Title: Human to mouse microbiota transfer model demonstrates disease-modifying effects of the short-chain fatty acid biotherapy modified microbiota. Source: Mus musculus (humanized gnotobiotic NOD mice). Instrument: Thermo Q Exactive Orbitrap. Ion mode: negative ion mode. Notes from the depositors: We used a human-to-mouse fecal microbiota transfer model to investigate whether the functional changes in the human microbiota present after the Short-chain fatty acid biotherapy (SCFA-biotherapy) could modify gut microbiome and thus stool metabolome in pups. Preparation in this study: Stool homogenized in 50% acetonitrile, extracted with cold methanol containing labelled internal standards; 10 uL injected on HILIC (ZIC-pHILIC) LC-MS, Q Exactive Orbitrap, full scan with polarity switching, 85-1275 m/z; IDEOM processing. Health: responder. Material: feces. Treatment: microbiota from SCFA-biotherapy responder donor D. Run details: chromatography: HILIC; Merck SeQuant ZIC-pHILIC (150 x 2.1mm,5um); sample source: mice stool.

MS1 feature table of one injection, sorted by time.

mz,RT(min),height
141.0043,15.06,3.2e5
223.0280,15.07,1.6e6
266.0884,15.07,1.2e6
247.0935,15.07,1.1e6
229.0351,15.07,1.0e6
274.0557,15.07,6.8e5
381.1010,15.07,5.7e5
660.2457,15.07,5.6e5
155.0349,15.07,5.2e5
317.1472,15.07,4.6e5
283.1049,15.07,4.1e5
306.0825,15.07,3.9e5
240.0179,15.07,3.7e5
160.0614,15.09,2.1e6
277.1044,15.09,4.0e5
378.1034,15.09,3.8e5
143.0349,15.11,2.4e6
325.1249,15.11,8.0e5
85.0293,15.11,4.7e5
359.1196,15.12,2.9e6
94.9805,15.12,2.8e6
377.0850,15.12,6.8e5
185.0453,15.12,6.7e5
87.0084,15.12,6.7e5
218.0299,15.12,6.3e5
366.1043,15.12,5.6e5
371.1569,15.12,4.9e5
313.1514,15.12,3.9e5
162.0408,15.12,3.6e5
260.1249,15.14,3.0e6
149.0453,15.14,1.1e6
207.0509,15.14,9.7e5
373.1598,15.14,6.7e5
367.1049,15.14,4.7e5
162.0488,15.14,4.6e5
475.1492,15.14,4.0e5
291.1196,15.14,3.6e5
191.0559,15.15,2.1e6
405.1147,15.15,1.3e6
357.1416,15.15,1.0e6
340.1114,15.15,9.6e5
310.0686,15.15,8.7e5
236.0775,15.15,8.4e5
153.0167,15.15,6.0e5
351.0699,15.15,3.9e5
158.0456,15.15,3.7e5
241.0939,15.17,1.2e6
387.1157,15.17,6.0e5
354.9935,15.17,4.6e5
258.0611,15.17,4.4e5
291.0179,15.17,3.6e5
474.1460,15.18,2.0e6
356.9924,15.18,3.5e5
245.0665,15.20,9.3e5
312.0937,15.20,7.2e5
239.0668,15.20,6.7e5
213.0403,15.20,6.4e5
132.0140,15.20,4.6e5
132.0479,15.20,4.1e5
245.0289,15.20,3.8e5
473.1499,15.20,3.7e5
314.0873,15.20,3.7e5
528.1944,15.20,3.3e5
371.1203,15.20,3.2e5
451.1670,15.21,8.1e5
132.0197,15.21,4.4e5
243.0983,15.21,3.5e5
316.1150,15.23,1.0e6
374.1672,15.23,9.7e5
189.0403,15.23,7.7e5
114.0195,15.23,5.3e5
423.0596,15.23,4.1e5
115.0035,15.24,1.6e6
338.0876,15.24,1.0e6
193.0174,15.24,8.5e5
229.0116,15.24,6.7e5
306.1384,15.24,6.3e5
287.0513,15.24,5.7e5
275.0343,15.24,4.3e5
269.0883,15.24,4.1e5
154.0120,15.26,2.9e6
229.0463,15.26,1.1e6
352.9966,15.26,7.9e5
187.9875,15.26,6.2e5
190.0719,15.26,6.1e5
334.0760,15.26,5.4e5
115.0399,15.26,4.5e5
266.0772,15.26,4.4e5
157.0141,15.26,3.4e5
159.0297,15.27,1.9e6
284.0443,15.27,6.2e5
301.0789,15.27,5.0e5
169.9860,15.29,6.6e5
198.0406,15.29,5.9e5
132.0404,15.29,3.7e5
401.1195,15.30,5.1e5
187.0248,15.30,3.6e5
268.0489,15.30,3.4e5
289.1405,15.32,6.6e5
443.1440,15.32,5.9e5
